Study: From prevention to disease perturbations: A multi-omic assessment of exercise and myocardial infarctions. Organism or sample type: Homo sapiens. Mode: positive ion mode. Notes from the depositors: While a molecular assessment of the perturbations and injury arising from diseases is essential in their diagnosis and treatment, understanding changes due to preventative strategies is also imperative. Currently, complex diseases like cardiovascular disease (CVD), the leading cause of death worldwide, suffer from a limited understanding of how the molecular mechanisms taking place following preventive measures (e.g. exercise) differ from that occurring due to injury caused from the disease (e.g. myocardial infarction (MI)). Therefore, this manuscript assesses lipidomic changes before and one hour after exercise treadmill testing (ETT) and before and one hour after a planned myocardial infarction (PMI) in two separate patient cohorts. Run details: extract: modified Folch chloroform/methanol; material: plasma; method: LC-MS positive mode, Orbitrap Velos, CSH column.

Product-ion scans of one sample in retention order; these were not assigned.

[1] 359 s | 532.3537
Peak m/z;rel_int
319.110;40
375.172;1000
431.234;839
487.297;302
532.355;54

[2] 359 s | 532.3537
Peak m/z;rel_int
375.172;14
431.243;227
487.291;1000
488.002;28

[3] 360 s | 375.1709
Peak m/z;rel_int
263.047;489
319.109;1000
375.172;611

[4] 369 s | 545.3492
Peak m/z;rel_int
104.107;402
167.979;153
167.994;122
184.073;1000
185.077;219
224.021;145
227.084;328
334.896;174
483.187;198
484.191;334

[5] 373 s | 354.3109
Peak m/z;rel_int
103.117;556
116.110;763
267.160;386
294.260;279
295.129;303
296.263;419
313.137;254
335.204;271
336.250;1000
337.260;503

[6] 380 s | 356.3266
Peak m/z;rel_int
199.176;80
227.139;79
265.128;119
266.213;93
296.340;96
298.288;78
300.150;120
320.300;886
337.292;229
339.252;1000

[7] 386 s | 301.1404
Peak m/z;rel_int
185.219;33
213.098;36
223.122;79
245.096;120
246.203;33
247.253;100
265.246;288
282.346;173
283.253;1000
284.291;120

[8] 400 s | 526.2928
Peak m/z;rel_int
124.990;12
181.054;44
269.289;15
311.230;17
385.257;206
465.186;10
467.233;43
508.247;596
509.081;18
526.298;1000

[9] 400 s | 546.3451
Peak m/z;rel_int
104.107;371
105.110;86
125.000;16
184.073;1000
185.077;253
186.078;59
258.111;14
527.333;187
528.335;66
546.345;105

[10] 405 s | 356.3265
Peak m/z;rel_int
118.062;192
281.180;178
296.245;151
297.319;147
298.344;156
310.384;165
314.195;194
320.209;360
338.348;1000
339.307;698

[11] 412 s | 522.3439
Peak m/z;rel_int
104.107;418
105.110;125
124.999;17
184.073;1000
185.077;356
186.078;203
461.204;18
503.334;40
504.335;99
522.345;194

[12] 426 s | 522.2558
Peak m/z;rel_int
104.107;436
105.110;119
167.980;110
184.073;1000
185.077;320
186.077;203
461.204;553
462.258;77
503.503;104
522.254;315

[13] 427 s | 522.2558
Peak m/z;rel_int
184.045;210
185.109;72
461.114;365
462.229;235
463.271;97
485.489;70
486.419;60
502.707;60
503.370;729
504.340;1000

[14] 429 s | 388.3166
Peak m/z;rel_int
133.150;72
169.016;44
330.309;88
331.330;101
332.354;100
347.238;220
359.424;88
369.685;82
370.320;213
371.221;1000

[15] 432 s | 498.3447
Peak m/z;rel_int
104.139;19
125.011;14
184.072;1000
185.065;398
186.053;193
479.376;918
480.354;733
480.972;30
498.338;29

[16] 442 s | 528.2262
Peak m/z;rel_int
241.210;89
377.161;57
378.231;178
387.305;290
433.133;54
448.309;75
472.182;220
498.686;64
509.491;55
510.331;1000

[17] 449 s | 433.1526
Peak m/z;rel_int
159.060;20
215.136;76
223.014;67
227.005;12
244.953;77
271.216;45
279.101;192
321.029;208
335.157;270
377.073;1000

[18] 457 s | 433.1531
Peak m/z;rel_int
215.115;135
223.053;95
245.031;112
271.202;65
279.096;304
321.052;321
335.176;483
377.065;1000
415.308;62
416.391;87

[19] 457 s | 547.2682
Peak m/z;rel_int
104.107;624
105.110;196
146.982;123
148.986;34
184.073;229
340.293;29
341.298;47
486.267;159
487.269;1000
488.272;609

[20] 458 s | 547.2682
Peak m/z;rel_int
184.117;36
433.416;17
486.300;206
487.271;1000
488.271;213
491.325;36
511.342;20
528.394;198
529.402;509
530.384;170

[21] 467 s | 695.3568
Peak m/z;rel_int
184.166;428
592.028;467
635.412;273
637.451;382
638.258;407
639.294;301
659.416;413
660.222;586
677.505;704
695.359;1000

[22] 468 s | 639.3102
Peak m/z;rel_int
337.024;38
393.086;59
394.090;93
395.091;70
525.178;37
526.184;194
527.186;301
582.246;367
583.249;1000
639.311;150

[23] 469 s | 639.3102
Peak m/z;rel_int
526.193;29
527.190;21
581.362;129
582.327;1000
583.227;663

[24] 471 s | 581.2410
Peak m/z;rel_int
147.117;64
239.048;68
337.025;358
393.087;517
394.091;69
469.119;208
470.122;40
525.182;870
526.185;210
581.244;1000

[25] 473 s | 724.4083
Peak m/z;rel_int
325.254;48
637.438;172
638.308;1000
663.300;36
664.512;52
665.649;60
666.509;50
687.641;50
706.539;113
707.404;100

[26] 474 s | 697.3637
Peak m/z;rel_int
404.974;69
636.291;125
637.296;1000
638.421;344
639.382;284
659.321;279
660.361;102
679.621;204
688.232;185
688.842;69

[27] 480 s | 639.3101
Peak m/z;rel_int
359.217;51
393.087;34
394.089;79
395.091;79
525.170;31
526.184;138
527.186;301
582.245;219
583.248;1000
639.315;135

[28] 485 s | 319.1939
Peak m/z;rel_int
151.086;412
154.008;94
163.012;91
235.188;146
263.185;212
275.212;126
277.247;183
283.336;190
291.235;145
301.296;1000

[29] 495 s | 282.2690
Peak m/z;rel_int
128.095;15
166.190;25
171.131;18
180.200;21
185.183;23
222.203;38
246.253;438
247.245;28
264.221;1000
265.181;58

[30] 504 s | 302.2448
Peak m/z;rel_int
302.143;214
302.246;1000
302.306;103

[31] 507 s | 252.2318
Peak m/z;rel_int
81.092;378
109.126;230
137.178;285
138.140;518
147.116;579
149.194;203
182.178;337
192.198;592
193.099;1000
196.122;671

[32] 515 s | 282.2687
Peak m/z;rel_int
128.058;32
135.084;34
156.119;32
170.128;33
184.183;40
245.297;41
246.245;352
247.218;488
264.236;899
265.195;1000

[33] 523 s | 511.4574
Peak m/z;rel_int
104.107;257
105.110;58
139.015;33
184.074;28
185.078;10
198.089;1000
199.093;310
313.271;26
314.277;136
453.189;18

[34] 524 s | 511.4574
Peak m/z;rel_int
198.057;284
199.142;110
230.137;1000
311.221;117
329.346;25
435.421;47
451.332;31
453.286;64
493.408;142
494.392;27

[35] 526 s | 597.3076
Peak m/z;rel_int
195.134;60
403.406;101
404.381;66
425.414;68
455.117;77
497.436;164
543.463;79
560.415;84
578.482;388
579.429;1000

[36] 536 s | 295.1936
Peak m/z;rel_int
165.161;43
169.123;66
171.196;77
183.202;42
211.225;73
245.283;92
259.270;114
263.270;601
277.242;1000
278.343;260

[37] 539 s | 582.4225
Peak m/z;rel_int
104.107;552
184.073;895
216.066;54
251.245;55
258.017;55
283.263;219
288.011;61
506.363;261
524.371;1000
534.516;55

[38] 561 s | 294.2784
Peak m/z;rel_int
142.156;40
151.069;37
156.136;83
170.213;82
196.125;52
198.196;38
235.180;49
259.268;336
276.234;174
277.261;1000

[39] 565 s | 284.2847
Peak m/z;rel_int
150.194;25
164.200;34
185.226;25
199.223;25
213.212;28
227.248;28
248.292;627
249.254;26
266.282;1000
267.225;38

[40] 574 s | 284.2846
Peak m/z;rel_int
114.157;21
136.173;17
156.193;17
185.240;23
192.247;24
213.259;28
248.263;634
249.027;23
266.285;1000
267.251;17

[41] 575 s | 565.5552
Peak m/z;rel_int
247.222;12
248.307;17
266.192;37
267.305;11
282.283;521
283.252;1000
284.254;507
284.876;12
509.318;19
547.396;12

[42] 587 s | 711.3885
Peak m/z;rel_int
369.079;125
429.117;21
430.178;38
447.193;23
597.205;18
625.866;30
651.548;37
652.627;203
653.307;1000
693.429;16

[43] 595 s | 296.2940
Peak m/z;rel_int
142.079;220
170.116;245
184.166;210
198.171;226
226.205;233
240.211;232
247.238;543
265.250;545
279.213;204
296.290;1000

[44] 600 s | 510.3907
Peak m/z;rel_int
104.132;336
168.006;156
184.078;115
424.896;165
428.301;87
449.282;519
451.328;99
492.393;462
493.415;461
510.398;1000

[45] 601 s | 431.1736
Peak m/z;rel_int
160.965;794
179.108;180
225.094;411
311.268;1000
312.330;193
318.971;556
320.880;445
335.295;187
375.089;806
413.289;556

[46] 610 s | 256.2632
Peak m/z;rel_int
100.135;201
102.059;150
137.174;198
195.925;274
196.912;190
197.942;267
200.238;158
214.013;317
215.025;215
239.232;1000

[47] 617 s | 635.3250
Peak m/z;rel_int
215.191;16
219.116;48
241.152;115
271.176;56
335.107;18
467.071;47
523.160;271
579.249;1000
617.310;24
618.375;38

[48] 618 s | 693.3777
Peak m/z;rel_int
98.049;80
128.954;115
164.920;232
184.072;196
199.788;83
315.331;80
501.685;81
573.455;129
635.393;118
693.386;1000

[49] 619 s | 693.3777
Peak m/z;rel_int
573.408;539
595.491;597
608.013;533
608.965;231
633.480;509
635.079;704
649.018;376
674.392;419
675.542;1000
676.526;451

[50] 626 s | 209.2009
Peak m/z;rel_int
135.047;19
139.108;102
149.045;984
151.983;22
163.199;22
167.054;483
182.223;162
191.015;1000
191.906;16
206.224;15

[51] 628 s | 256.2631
Peak m/z;rel_int
139.012;197
144.166;282
158.020;309
196.068;929
197.238;787
199.895;227
210.227;696
214.159;458
238.207;1000
239.208;968

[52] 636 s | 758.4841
Peak m/z;rel_int
149.046;89
164.920;278
184.073;1000
191.145;86
221.085;144
281.050;203
341.016;142
359.030;104
415.032;111
505.233;110

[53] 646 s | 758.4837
Peak m/z;rel_int
128.953;127
164.921;128
184.073;1000
221.084;83
281.051;198
283.266;120
299.060;104
341.016;196
355.069;134
505.233;253

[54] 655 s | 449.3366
Peak m/z;rel_int
243.055;308
279.333;99
291.155;133
389.239;501
391.338;176
407.266;104
413.505;196
420.480;120
431.249;1000
432.351;226

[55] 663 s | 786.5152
Peak m/z;rel_int
350.130;365
433.520;268
502.214;107
568.289;1000
701.205;569
702.137;117
727.696;165
728.403;272
729.135;148
768.668;229

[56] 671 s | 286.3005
Peak m/z;rel_int
130.168;724
144.184;453
159.202;497
172.211;461
187.220;773
215.273;1000
243.275;442
248.293;451

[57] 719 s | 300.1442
Peak m/z;rel_int
199.119;446
211.190;186
240.242;179
241.120;140
242.047;211
255.225;219
259.137;133
265.101;148
282.238;878
283.206;1000

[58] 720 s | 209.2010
Peak m/z;rel_int
100.128;63
107.069;13
113.109;12
148.988;911
150.058;11
166.947;532
168.895;13
177.198;12
191.005;1000

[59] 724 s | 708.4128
Peak m/z;rel_int
403.358;49
621.434;842
622.459;1000
640.438;29
650.492;102
663.614;37
681.212;63
690.025;39
690.676;112
701.128;42

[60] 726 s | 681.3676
Peak m/z;rel_int
262.289;109
373.123;87
475.203;101
500.604;223
566.435;98
621.439;404
622.390;1000
623.386;113
639.331;135
663.517;92

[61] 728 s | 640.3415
Peak m/z;rel_int
387.353;39
433.229;63
434.228;61
580.555;26
582.289;38
583.572;34
584.252;135
622.839;144
623.439;1000
624.091;30

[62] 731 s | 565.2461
Peak m/z;rel_int
159.144;11
215.162;38
241.212;35
243.198;13
271.184;106
279.099;57
335.152;168
453.088;63
509.202;1000
509.822;25

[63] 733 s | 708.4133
Peak m/z;rel_int
395.283;215
621.313;1000
622.276;871
622.894;666
623.560;531
626.292;701
643.424;292
646.778;262
650.565;288
691.534;270

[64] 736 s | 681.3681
Peak m/z;rel_int
128.953;76
250.252;128
262.253;1000
263.256;185
280.263;149
353.351;77
509.173;85
518.480;71
602.455;74
623.394;110

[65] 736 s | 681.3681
Peak m/z;rel_int
500.418;1000
501.524;395
518.500;392
596.050;300
599.034;214
620.482;179
621.370;288
622.372;372
623.381;321
663.599;348

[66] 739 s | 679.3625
Peak m/z;rel_int
594.122;103
596.836;156
603.561;70
619.272;287
620.303;70
621.402;351
634.842;104
642.974;84
661.459;878
662.470;1000

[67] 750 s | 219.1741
Peak m/z;rel_int
57.045;389
107.137;94
121.132;90
135.156;60
149.042;43
159.077;98
161.170;82
163.132;1000
177.973;48
201.055;267

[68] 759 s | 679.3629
Peak m/z;rel_int
594.023;138
597.190;66
618.435;69
619.444;297
620.551;222
621.539;260
634.980;53
660.808;81
661.476;845
662.436;1000

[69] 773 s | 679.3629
Peak m/z;rel_int
291.277;39
593.836;52
594.693;58
615.347;38
619.406;169
620.633;77
621.469;204
643.206;60
661.473;851
662.534;1000

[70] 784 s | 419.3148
Peak m/z;rel_int
85.119;296
113.119;53
127.078;926
141.114;78
149.044;76
261.255;67
275.150;1000
279.195;36
289.176;70
293.096;375

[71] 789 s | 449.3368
Peak m/z;rel_int
142.158;143
290.146;194
291.181;267
364.013;235
389.201;214
390.914;215
405.164;131
412.701;171
421.725;151
431.288;1000

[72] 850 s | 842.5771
Peak m/z;rel_int
624.308;390
722.539;271
756.911;315
757.580;1000
782.075;418
782.797;375
783.867;610
784.665;241
785.608;295
824.643;523

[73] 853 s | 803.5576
Peak m/z;rel_int
203.168;39
204.178;39
219.174;1000
220.149;708
221.134;195
729.567;40
730.576;98
784.384;44
785.127;61
786.383;732

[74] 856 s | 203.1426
Peak m/z;rel_int
121.138;234
133.079;231
143.148;195
145.187;141
157.087;150
159.195;230
161.068;667
175.124;1000
185.201;696
188.146;213

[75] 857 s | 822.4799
Peak m/z;rel_int
386.204;108
518.296;140
548.313;42
604.284;1000
639.535;39
736.943;45
762.560;51
763.533;244
766.438;557
804.611;35

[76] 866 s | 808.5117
Peak m/z;rel_int
152.007;62
219.174;38
241.156;35
370.173;138
371.176;135
372.180;32
588.340;28
589.344;113
590.346;80
808.513;1000

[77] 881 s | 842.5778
Peak m/z;rel_int
681.224;188
722.657;616
741.589;418
757.592;1000
760.486;237
779.289;203
782.623;512
783.550;501
784.559;225
824.423;732

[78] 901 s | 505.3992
Peak m/z;rel_int
371.227;112
417.185;117
421.007;270
433.418;140
445.115;183
447.393;120
469.479;206
487.548;781
496.809;1000
497.409;425

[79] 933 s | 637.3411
Peak m/z;rel_int
255.078;19
281.130;42
311.141;92
337.193;56
353.188;15
367.204;143
375.112;56
385.214;36
431.175;354
637.343;1000

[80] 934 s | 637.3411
Peak m/z;rel_int
281.162;31
311.172;46
337.235;42
353.242;54
367.237;112
375.124;422
385.258;47
417.188;38
431.196;1000
581.296;46

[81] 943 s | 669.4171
Peak m/z;rel_int
208.022;63
308.236;94
477.461;60
606.296;83
609.589;74
611.397;1000
639.878;65
651.489;428
652.646;75
660.548;143

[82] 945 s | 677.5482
Peak m/z;rel_int
125.000;24
184.073;1000
185.077;274
186.078;119

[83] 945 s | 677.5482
Peak m/z;rel_int
184.040;1000
184.994;210
186.011;36
658.521;102
659.519;38

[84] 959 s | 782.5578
Peak m/z;rel_int
184.014;1000
184.997;249
185.999;84
697.489;236
723.461;12
724.558;21

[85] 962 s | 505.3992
Peak m/z;rel_int
421.096;102
422.502;57
445.219;153
446.424;87
447.305;79
459.458;54
461.144;63
486.900;114
488.699;140
496.912;1000

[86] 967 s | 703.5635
Peak m/z;rel_int
184.095;1000
184.989;199
186.011;33
684.618;121
685.590;48

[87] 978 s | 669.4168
Peak m/z;rel_int
283.262;15
312.216;16
544.554;26
545.721;14
555.480;19
611.352;1000
612.317;94
651.561;30
652.638;15
660.516;33

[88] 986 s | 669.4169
Peak m/z;rel_int
209.059;46
269.200;39
333.218;44
401.039;65
544.408;80
549.449;39
611.232;1000
611.965;115
616.400;43
651.603;109

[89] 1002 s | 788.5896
Peak m/z;rel_int
184.024;1000
450.350;153
502.330;661
605.491;191
729.406;491
730.518;409
752.577;328
753.530;164
770.509;163
771.605;602

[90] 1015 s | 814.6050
Peak m/z;rel_int
146.982;329
184.073;695
248.832;53
367.076;54
483.560;55
510.874;53
609.490;227
631.469;1000
669.775;55
755.464;96

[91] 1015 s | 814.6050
Peak m/z;rel_int
184.069;27
502.372;11
603.630;14
631.526;131
755.486;1000
756.648;199
796.669;55
797.695;11

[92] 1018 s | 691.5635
Peak m/z;rel_int
125.000;32
184.073;1000
185.077;268
186.078;106

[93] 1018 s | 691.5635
Peak m/z;rel_int
184.048;1000
184.997;221
186.015;33
672.598;115
673.658;42

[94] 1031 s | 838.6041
Peak m/z;rel_int
502.468;87
524.432;137
653.564;129
655.393;50
778.601;551
779.486;232
780.693;1000
791.645;38
802.591;142
803.690;72

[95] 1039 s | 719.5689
Peak m/z;rel_int
184.029;1000
595.442;213
701.504;195

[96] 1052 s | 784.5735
Peak m/z;rel_int
184.076;1000
185.072;271
186.042;103
503.407;11
521.337;11
522.446;14

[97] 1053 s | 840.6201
Peak m/z;rel_int
502.419;246
556.275;97
560.294;81
657.515;299
780.254;140
781.541;610
782.640;1000
804.664;302
805.569;192
822.671;59

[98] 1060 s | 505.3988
Peak m/z;rel_int
331.346;67
359.303;91
445.246;75
447.256;74
449.537;76
479.685;64
486.505;77
487.405;382
488.322;224
497.056;1000

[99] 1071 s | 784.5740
Peak m/z;rel_int
184.052;1000
185.001;236
186.011;80
439.301;12
504.265;46
522.339;12
724.469;22
725.485;75
726.662;111
741.506;22

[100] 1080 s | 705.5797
Peak m/z;rel_int
184.096;1000
185.031;185
186.045;21
686.606;135
687.579;34

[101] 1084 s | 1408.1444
Peak m/z;rel_int
98.984;34
104.107;16
125.000;100
184.073;1000
185.077;107
186.078;22

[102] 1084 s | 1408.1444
Peak m/z;rel_int
703.902;1000
704.656;573
705.472;176
706.498;32
717.634;30
718.631;30
886.803;461
887.681;536
888.598;148
889.614;31

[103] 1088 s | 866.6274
Peak m/z;rel_int
288.090;16
347.083;13
521.508;11
522.464;12
807.479;198
808.599;1000
828.581;51
848.658;105
849.700;44
866.639;27

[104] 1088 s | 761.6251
Peak m/z;rel_int
184.044;927
523.359;346
621.701;211
702.566;188
703.540;1000
719.654;262
732.631;167
743.071;153
743.705;647
744.635;180

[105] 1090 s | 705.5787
Peak m/z;rel_int
184.090;1000
184.975;193
186.006;30
686.551;127
687.539;38

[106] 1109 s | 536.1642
Peak m/z;rel_int
147.066;219
149.045;383
221.085;129
223.064;84
281.051;1000
299.062;448
326.966;191
341.018;151
344.977;146
415.037;313

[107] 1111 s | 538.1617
Peak m/z;rel_int
147.065;336
149.045;604
281.051;868
282.051;356
283.048;1000
299.061;372
301.059;432
328.963;235
346.974;206
417.035;438

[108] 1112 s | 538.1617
Peak m/z;rel_int
281.068;99
282.068;54
283.039;116
299.051;23
301.060;21
504.203;84
505.113;427
520.349;250
521.150;1000
521.789;25

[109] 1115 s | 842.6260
Peak m/z;rel_int
183.993;25
526.319;26
659.426;65
771.514;24
782.564;59
783.489;486
784.538;877
804.518;1000
805.546;305
824.509;32

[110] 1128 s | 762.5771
Peak m/z;rel_int
125.000;40
184.073;1000
185.077;375
186.078;330
187.081;54

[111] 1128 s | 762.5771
Peak m/z;rel_int
184.057;1000
185.042;470
186.011;429
187.018;77
188.020;14
498.316;13
499.295;11

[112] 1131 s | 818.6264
Peak m/z;rel_int
184.046;1000
532.431;16
564.449;12
686.669;17
759.513;195
760.667;721
780.729;324
781.796;50
800.586;16
801.655;39

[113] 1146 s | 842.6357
Peak m/z;rel_int
146.982;400
184.073;261
305.773;29
341.203;26
492.325;28
502.333;30
513.235;42
637.518;219
659.500;1000
783.491;61

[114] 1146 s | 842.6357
Peak m/z;rel_int
184.132;12
659.503;103
782.540;21
783.481;1000
784.589;326

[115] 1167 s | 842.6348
Peak m/z;rel_int
184.026;137
528.273;25
550.335;30
659.548;27
750.551;23
760.604;17
782.566;310
783.563;616
784.613;1000
807.715;21

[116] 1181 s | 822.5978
Peak m/z;rel_int
183.995;1000
510.315;14
552.329;16
639.493;22
762.514;34
763.436;246
764.538;125

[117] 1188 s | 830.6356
Peak m/z;rel_int
104.106;84
146.982;331
163.937;56
184.073;896
445.270;230
607.562;73
646.552;130
647.437;685
647.563;1000
771.556;112

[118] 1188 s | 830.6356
Peak m/z;rel_int
184.183;38
504.382;151
526.436;42
647.506;369
770.859;101
771.622;1000
772.646;338
790.704;38
794.585;54
812.766;24
